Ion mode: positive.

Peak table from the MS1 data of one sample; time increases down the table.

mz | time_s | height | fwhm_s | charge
186.966 | 711 | 2.8e1 | 5 | -
101.509 | 711 | 1.2e1 | 6 | -
223.996 | 711 | 1.1e1 | 3 | -
128.957 | 711 | 2.1e1 | 6 | -
140.965 | 711 | 1.4e1 | 3 | -
111.986 | 713 | 2.0e1 | 5 | -
115.968 | 713 | 2.5e1 | 27 | -
112.519 | 714 | 2.2e1 | 19 | -
165.990 | 714 | 1.4e1 | 4 | -
545.385 | 714 | 1.0e1 | 9 | -
497.339 | 714 | 3.0e1 | 4 | -
489.266 | 715 | 4.0e1 | 3 | -
616.467 | 715 | 2.1e1 | 5 | -
279.231 | 715 | 1.2e1 | 4 | -
572.443 | 715 | 3.7e1 | 3 | -
169.977 | 716 | 1.1e1 | 4 | -
143.962 | 716 | 3.9e1 | 18 | -
586.465 | 716 | 1.3e1 | 5 | -
223.994 | 717 | 1.4e1 | 4 | -
617.478 | 717 | 1.2e1 | 5 | -
140.998 | 717 | 2.1e1 | 2 | -
511.389 | 717 | 1.9e1 | 4 | -
437.363 | 718 | 1.7e1 | 3 | -
573.449 | 718 | 1.2e1 | 6 | -
145.961 | 718 | 1.7e1 | 5 | -
156.990 | 718 | 1.4e1 | 5 | -
261.228 | 719 | 2.8e1 | 6 | -
489.153 | 719 | 2.3e1 | 7 | -
503.356 | 719 | 1.6e1 | 7 | -
165.994 | 719 | 1.2e1 | 5 | -
277.226 | 719 | 1.1e1 | 5 | -
542.431 | 719 | 3.0e1 | 9 | -
533.379 | 719 | 2.6e1 | 5 | -
142.991 | 719 | 1.2e1 | 9 | -
578.402 | 719 | 1.0e1 | 5 | -
241.892 | 720 | 2.8e1 | 18 | -
616.475 | 720 | 2.3e1 | 4 | -
555.408 | 720 | 1.0e1 | 5 | -
572.448 | 720 | 5.2e1 | 8 | -
468.392 | 720 | 5.0e1 | 4 | -
437.350 | 720 | 1.6e1 | 5 | -
111.982 | 720 | 1.3e1 | 9 | -
101.012 | 720 | 1.0e1 | 7 | -
261.235 | 721 | 3.3e1 | 4 | -
471.256 | 721 | 2.2e1 | 5 | -
394.350 | 721 | 2.1e1 | 6 | -
358.277 | 723 | 3.2e1 | 8 | -
115.968 | 723 | 2.9e1 | 13 | -
469.399 | 723 | 1.6e1 | 5 | -
672.416 | 723 | 1.3e1 | 3 | -
437.356 | 723 | 2.3e1 | 4 | -
485.394 | 724 | 6.0e1 | 8 | -
402.300 | 724 | 6.0e1 | 10 | -
489.343 | 724 | 5.6e1 | 8 | -
467.368 | 724 | 3.8e1 | 3 | -
425.370 | 724 | 2.6e1 | 10 | -
446.329 | 724 | 2.5e1 | 5 | -
242.891 | 724 | 1.0e1 | 5 | -
322.304 | 724 | 2.9e1 | 6 | -
417.259 | 724 | 1.0e1 | 5 | -
433.247 | 725 | 4.8e1 | 5 | -
128.956 | 725 | 1.6e1 | 9 | -
468.396 | 725 | 5.6e1 | 5 | -
411.356 | 725 | 3.7e1 | 7 | -
352.311 | 726 | 4.2e1 | 7 | -
223.997 | 726 | 1.8e1 | 4 | -
102.098 | 726 | 1.3e1 | 6 | -
415.311 | 727 | 5.3e1 | 10 | -
125.968 | 727 | 1.6e1 | 5 | -
184.991 | 728 | 4.1e1 | 30 | -
155.000 | 728 | 2.1e1 | 4 | -
314.037 | 728 | 1.1e1 | 3 | -
393.326 | 728 | 3.4e1 | 7 | -
223.992 | 728 | 1.3e1 | 4 | -
305.275 | 729 | 2.4e1 | 5 | -
532.397 | 729 | 2.0e1 | 2 | -
416.318 | 729 | 1.7e1 | 6 | -
410.351 | 729 | 4.2e1 | 4 | -
262.148 | 730 | 1.9e1 | 5 | -
349.300 | 730 | 5.4e1 | 10 | -
113.969 | 730 | 4.7e1 | 10 | -
433.237 | 730 | 2.1e1 | 4 | -
276.629 | 730 | 1.6e1 | 4 | -
182.979 | 731 | 3.5e1 | 6 | -
243.898 | 731 | 1.8e1 | 6 | -
158.005 | 731 | 1.6e1 | 3 | -
576.425 | 731 | 1.6e1 | 4 | -
100.013 | 731 | 1.5e1 | 26 | -
513.307 | 731 | 1.9e1 | 5 | -
595.256 | 731 | 1.6e1 | 8 | -
263.241 | 731 | 1.3e1 | 7 | -
158.963 | 732 | 3.4e1 | 5 | -
125.965 | 732 | 1.5e1 | 5 | -
185.993 | 732 | 1.3e1 | 6 | -
355.293 | 732 | 1.9e1 | 3 | -
537.314 | 732 | 1.0e1 | 5 | -
518.330 | 733 | 2.6e1 | 3 | -
327.249 | 733 | 2.0e1 | 6 | -
488.372 | 733 | 1.9e1 | 6 | -
276.635 | 733 | 1.8e1 | 7 | -
459.343 | 733 | 1.7e1 | 5 | -
137.966 | 733 | 1.3e1 | 5 | -
156.995 | 733 | 1.0e1 | 5 | -
480.319 | 733 | 4.7e1 | 7 | -
524.349 | 733 | 4.2e1 | 5 | -
579.298 | 734 | 3.7e1 | 10 | -
433.248 | 734 | 2.5e1 | 2 | -
153.960 | 735 | 1.1e1 | 4 | -
488.362 | 735 | 2.5e1 | 8 | -
165.989 | 736 | 1.6e1 | 5 | -
114.077 | 736 | 1.1e1 | 4 | -
114.974 | 736 | 1.0e1 | 6 | -
498.395 | 737 | 2.2e1 | 2 | -
241.894 | 737 | 2.1e1 | 4 | -
145.955 | 737 | 2.3e1 | 3 | -
102.096 | 737 | 1.0e1 | 5 | -
158.965 | 738 | 4.3e1 | 9 | -
410.354 | 738 | 1.2e1 | 3 | -
223.993 | 739 | 1.7e1 | 4 | -
100.011 | 739 | 1.2e1 | 4 | -
153.973 | 739 | 1.1e1 | 4 | -
101.508 | 739 | 1.1e1 | 7 | -
241.890 | 739 | 3.0e1 | 9 | -
101.014 | 740 | 1.0e1 | 4 | -
113.966 | 740 | 5.1e1 | 18 | 1
114.020 | 740 | 1.0e1 | 5 | -
433.243 | 741 | 1.5e1 | 3 | -
101.076 | 741 | 9.9e0 | 9 | -
579.286 | 742 | 1.4e1 | 2 | -
321.199 | 742 | 1.1e1 | 4 | -
139.993 | 742 | 5.3e1 | 30 | -
169.982 | 742 | 1.1e1 | 5 | -
137.965 | 743 | 1.1e1 | 13 | -
143.962 | 743 | 4.1e1 | 3 | -
141.002 | 743 | 2.3e1 | 2 | -
556.449 | 743 | 2.0e1 | 5 | -
113.013 | 744 | 1.5e1 | 5 | -
113.018 | 744 | 2.4e1 | 9 | -
112.521 | 744 | 2.4e1 | 7 | -
140.959 | 744 | 1.5e1 | 3 | -
115.968 | 745 | 3.1e1 | 31 | -
101.508 | 745 | 1.0e1 | 7 | -
349.305 | 746 | 1.1e1 | 4 | -
241.892 | 746 | 3.2e1 | 12 | -
117.964 | 747 | 1.1e1 | 8 | -
158.966 | 749 | 3.9e1 | 11 | -
184.993 | 749 | 4.4e1 | 8 | -
243.891 | 750 | 2.5e1 | 3 | -
517.373 | 750 | 2.2e1 | 6 | -
481.320 | 750 | 1.1e1 | 3 | -
114.076 | 750 | 1.3e1 | 11 | -
512.419 | 751 | 4.1e1 | 3 | -
154.970 | 751 | 1.6e1 | 3 | -
102.093 | 751 | 1.1e1 | 4 | -
101.076 | 751 | 1.0e1 | 3 | -
117.960 | 752 | 1.4e1 | 6 | -
112.958 | 753 | 1.1e1 | 3 | -
113.968 | 753 | 4.1e1 | 11 | -
159.974 | 753 | 1.1e1 | 5 | -
137.968 | 753 | 1.0e1 | 11 | -
469.407 | 753 | 1.0e1 | 4 | -
111.522 | 754 | 4.5e1 | 56 | -
149.026 | 754 | 4.1e1 | 8 | -
165.993 | 754 | 1.9e1 | 3 | -
495.392 | 754 | 1.6e1 | 9 | -
101.511 | 754 | 1.5e1 | 11 | -
512.425 | 755 | 4.8e1 | 3 | -
182.972 | 755 | 3.4e1 | 3 | -
256.922 | 755 | 1.4e1 | 2 | -
149.029 | 756 | 4.6e1 | 4 | -
184.990 | 756 | 5.0e1 | 7 | -
433.243 | 756 | 1.5e1 | 4 | -
158.968 | 758 | 3.2e1 | 5 | -
140.951 | 758 | 1.3e1 | 5 | -
452.391 | 758 | 1.2e1 | 2 | -
143.963 | 758 | 4.4e1 | 27 | -
112.517 | 758 | 2.0e1 | 4 | -
474.347 | 758 | 1.2e1 | 5 | -
517.381 | 759 | 2.2e1 | 9 | -
513.414 | 759 | 1.9e1 | 8 | -
130.969 | 759 | 1.2e1 | 6 | -
184.994 | 759 | 4.2e1 | 7 | -
513.437 | 759 | 1.5e1 | 4 | -
223.999 | 760 | 2.4e1 | 5 | -
128.957 | 760 | 2.2e1 | 10 | -
469.397 | 760 | 1.8e1 | 6 | -
158.009 | 760 | 1.0e1 | 2 | -
101.010 | 761 | 1.1e1 | 8 | -
468.396 | 762 | 5.0e1 | 8 | -
112.521 | 762 | 2.6e1 | 14 | -
524.310 | 762 | 1.5e1 | 4 | -
102.094 | 762 | 1.3e1 | 10 | -
546.328 | 762 | 3.3e1 | 5 | -
451.371 | 763 | 2.6e1 | 8 | -
140.999 | 763 | 3.0e1 | 8 | -
117.963 | 763 | 1.4e1 | 12 | -
113.968 | 764 | 4.5e1 | 10 | -
425.369 | 764 | 1.1e1 | 4 | -
512.418 | 765 | 2.4e1 | 3 | -
165.997 | 765 | 2.2e1 | 7 | -
157.001 | 765 | 1.1e1 | 7 | -
102.126 | 765 | 1.1e1 | 3 | -
363.320 | 766 | 1.9e1 | 6 | -
303.694 | 766 | 1.4e1 | 4 | -
101.509 | 766 | 1.3e1 | 5 | -
114.073 | 766 | 1.1e1 | 5 | -
622.376 | 766 | 2.4e1 | 8 | -
137.972 | 766 | 1.9e1 | 6 | -
438.379 | 766 | 1.7e1 | 4 | -
184.988 | 767 | 4.2e1 | 6 | -
424.372 | 768 | 2.7e1 | 5 | -
112.518 | 769 | 2.2e1 | 6 | -
110.021 | 769 | 4.1e1 | 41 | -
243.890 | 771 | 2.6e1 | 4 | -
380.344 | 771 | 1.0e1 | 6 | -
145.958 | 771 | 2.3e1 | 8 | -
154.974 | 772 | 2.0e1 | 4 | -
102.093 | 772 | 1.4e1 | 6 | -
139.991 | 772 | 6.0e1 | 27 | -
158.968 | 772 | 3.8e1 | 16 | -
101.010 | 772 | 1.2e1 | 12 | -
165.992 | 773 | 2.1e1 | 5 | -
430.327 | 773 | 1.7e1 | 4 | -
184.990 | 773 | 5.0e1 | 15 | -
158.964 | 773 | 3.4e1 | 10 | -
185.992 | 773 | 1.3e1 | 4 | -
100.014 | 774 | 1.8e1 | 21 | -
159.974 | 774 | 1.1e1 | 9 | -
139.993 | 775 | 6.0e1 | 10 | -
186.981 | 775 | 3.5e1 | 7 | -
245.883 | 775 | 1.5e1 | 3 | -
223.997 | 776 | 2.2e1 | 10 | -
407.333 | 776 | 2.0e1 | 5 | -
385.302 | 776 | 5.4e1 | 7 | -
408.373 | 776 | 2.3e1 | 6 | -
243.895 | 776 | 2.0e1 | 4 | -
394.363 | 776 | 1.9e1 | 10 | -
144.987 | 776 | 1.4e1 | 8 | -
363.311 | 777 | 2.8e1 | 7 | -
812.473 | 777 | 1.5e1 | 3 | -
424.368 | 778 | 2.0e1 | 4 | -
473.271 | 779 | 3.9e1 | 5 | -
510.324 | 780 | 5.5e1 | 5 | -
549.424 | 780 | 2.7e1 | 7 | -
364.345 | 780 | 2.0e1 | 3 | -
812.488 | 780 | 1.9e1 | 2 | -
604.225 | 780 | 1.1e1 | 7 | -
102.133 | 780 | 1.0e1 | 4 | -
531.274 | 780 | 3.6e1 | 7 | -
711.473 | 780 | 3.2e1 | 6 | -
142.993 | 780 | 1.4e1 | 10 | -
550.408 | 780 | 1.0e1 | 3 | -
890.565 | 781 | 2.2e1 | 4 | -
659.373 | 781 | 1.8e1 | 6 | -
874.532 | 781 | 1.2e1 | 5 | -
565.219 | 781 | 3.8e1 | 8 | -
465.225 | 781 | 2.7e1 | 4 | -
241.892 | 782 | 2.4e1 | 5 | -
465.236 | 782 | 2.8e1 | 8 | -
140.997 | 782 | 2.5e1 | 5 | -
473.280 | 783 | 4.2e1 | 6 | -
115.967 | 783 | 2.4e1 | 4 | -
341.276 | 783 | 1.5e1 | 5 | -
566.220 | 783 | 1.3e1 | 4 | -
156.995 | 783 | 1.2e1 | 11 | -
350.322 | 783 | 1.2e1 | 7 | -
466.217 | 783 | 1.4e1 | 8 | -
144.988 | 784 | 1.1e1 | 3 | -
335.263 | 784 | 2.1e1 | 5 | -
473.170 | 784 | 1.5e1 | 5 | -
747.452 | 784 | 1.2e1 | 5 | -
491.281 | 785 | 4.4e1 | 4 | -
113.017 | 785 | 2.7e1 | 38 | -
145.962 | 785 | 2.2e1 | 6 | -
158.962 | 785 | 1.9e1 | 3 | -
711.481 | 785 | 2.6e1 | 6 | -
812.470 | 785 | 2.0e1 | 6 | -
364.345 | 785 | 2.0e1 | 4 | -
483.145 | 785 | 1.0e1 | 6 | -
241.888 | 786 | 2.7e1 | 5 | -
545.389 | 786 | 2.4e1 | 7 | -
245.892 | 786 | 1.8e1 | 5 | -
590.431 | 786 | 1.5e1 | 5 | -
742.484 | 786 | 1.3e1 | 4 | -
570.471 | 787 | 2.0e1 | 8 | -
140.955 | 787 | 1.3e1 | 9 | -
531.402 | 787 | 4.3e1 | 7 | -
184.992 | 788 | 5.2e1 | 14 | -
335.267 | 788 | 1.6e1 | 5 | -
319.297 | 788 | 1.1e1 | 4 | -
139.993 | 789 | 6.0e1 | 8 | -
353.276 | 789 | 5.0e1 | 4 | -
243.890 | 789 | 3.3e1 | 15 | 1
155.000 | 789 | 1.9e1 | 5 | -
128.954 | 789 | 1.1e1 | 4 | -
158.007 | 789 | 1.0e1 | 5 | -
223.990 | 790 | 2.3e1 | 6 | -
144.977 | 790 | 1.4e1 | 3 | -
141.965 | 792 | 6.0e1 | 8 | -
182.972 | 792 | 3.7e1 | 6 | -
526.449 | 792 | 2.1e1 | 6 | -
442.358 | 792 | 1.1e1 | 3 | -
182.968 | 794 | 3.6e1 | 3 | -
100.009 | 794 | 1.5e1 | 4 | -
241.887 | 794 | 2.8e1 | 6 | -
125.967 | 794 | 1.2e1 | 6 | -
338.285 | 795 | 5.8e1 | 11 | -
141.001 | 795 | 2.8e1 | 3 | -
101.508 | 795 | 1.4e1 | 8 | -
488.167 | 796 | 1.7e1 | 6 | -
570.462 | 796 | 1.3e1 | 7 | -
142.998 | 796 | 1.1e1 | 3 | -
457.236 | 796 | 3.4e1 | 2 | -
115.969 | 796 | 3.1e1 | 16 | -
155.008 | 796 | 2.0e1 | 6 | -
144.986 | 796 | 2.0e1 | 6 | -
263.246 | 797 | 4.5e1 | 9 | -
186.978 | 797 | 3.1e1 | 7 | -
489.184 | 797 | 2.8e1 | 3 | -
100.015 | 797 | 2.1e1 | 10 | -
263.241 | 797 | 4.9e1 | 8 | 1
869.504 | 797 | 2.6e1 | 4 | 1
114.018 | 797 | 1.0e1 | 9 | -
245.233 | 798 | 1.5e1 | 9 | -
117.957 | 798 | 1.1e1 | 5 | -
491.179 | 798 | 5.7e1 | 8 | -
143.964 | 799 | 4.8e1 | 25 | -
140.996 | 799 | 3.5e1 | 5 | -
465.385 | 799 | 1.4e1 | 3 | -
158.967 | 800 | 2.3e1 | 8 | -
493.183 | 800 | 2.2e1 | 10 | -
113.019 | 800 | 2.6e1 | 6 | -
353.274 | 801 | 1.8e1 | 4 | -
443.337 | 801 | 1.0e1 | 5 | -
184.988 | 801 | 4.4e1 | 3 | -
113.016 | 802 | 3.9e1 | 20 | -
145.959 | 802 | 2.5e1 | 5 | -
223.994 | 802 | 2.3e1 | 10 | -
482.418 | 802 | 1.9e1 | 14 | -
125.968 | 802 | 1.3e1 | 7 | -
436.258 | 803 | 1.9e1 | 8 | -
137.966 | 803 | 1.3e1 | 4 | -
487.365 | 804 | 3.0e1 | 8 | -
489.168 | 804 | 1.5e1 | 5 | -
165.991 | 804 | 1.8e1 | 4 | -
142.993 | 804 | 1.0e1 | 4 | -
457.236 | 805 | 1.9e1 | 2 | -
112.969 | 805 | 1.0e1 | 3 | -
491.176 | 805 | 3.3e1 | 5 | -
182.974 | 806 | 4.1e1 | 3 | -
142.966 | 806 | 1.0e1 | 4 | -
178.994 | 806 | 1.1e1 | 5 | -
243.890 | 807 | 3.4e1 | 12 | -
245.885 | 807 | 1.8e1 | 5 | -
100.012 | 807 | 1.8e1 | 17 | -
110.020 | 808 | 2.5e1 | 30 | -
111.520 | 808 | 4.1e1 | 5 | -
443.340 | 808 | 2.7e1 | 4 | -
138.973 | 808 | 1.4e1 | 2 | -
263.242 | 809 | 2.2e1 | 7 | -
140.997 | 810 | 3.6e1 | 19 | -
158.967 | 810 | 2.3e1 | 7 | -
137.969 | 810 | 1.0e1 | 7 | -
145.958 | 811 | 2.4e1 | 5 | -
529.396 | 811 | 1.6e1 | 5 | -
245.887 | 811 | 1.3e1 | 5 | -
156.995 | 811 | 1.0e1 | 6 | -
101.075 | 812 | 1.5e1 | 7 | -
542.208 | 812 | 1.8e1 | 3 | -
269.100 | 812 | 1.7e1 | 9 | -
140.962 | 812 | 1.4e1 | 6 | -
284.907 | 812 | 1.0e1 | 5 | -
578.191 | 813 | 4.9e1 | 4 | -
711.207 | 813 | 3.3e1 | 6 | -
291.119 | 813 | 1.5e1 | 4 | -
966.540 | 813 | 5.9e1 | 2 | -
186.983 | 814 | 2.4e1 | 6 | -
484.276 | 814 | 4.3e1 | 2 | -
154.972 | 814 | 1.7e1 | 6 | -
1122.427 | 814 | 1.0e1 | 5 | -
182.973 | 815 | 4.6e1 | 5 | -
115.966 | 815 | 2.7e1 | 19 | -
165.989 | 815 | 1.9e1 | 7 | -
473.288 | 815 | 1.2e1 | 5 | -
917.531 | 816 | 3.4e1 | 5 | -
125.970 | 816 | 1.2e1 | 5 | -
1021.470 | 816 | 5.8e1 | 4 | -
536.203 | 816 | 5.0e1 | 3 | -
270.605 | 816 | 3.1e1 | 10 | -
473.266 | 817 | 2.2e1 | 5 | -
156.990 | 817 | 1.1e1 | 4 | -
565.176 | 817 | 1.1e1 | 4 | -
687.134 | 817 | 1.6e1 | 3 | -
711.216 | 818 | 5.5e1 | 8 | -
304.979 | 818 | 4.2e1 | 5 | -
291.612 | 818 | 3.9e1 | 7 | -
491.284 | 818 | 3.2e1 | 14 | -
141.961 | 818 | 2.9e1 | 5 | -
511.745 | 818 | 4.7e1 | 5 | -
270.601 | 818 | 3.8e1 | 6 | -
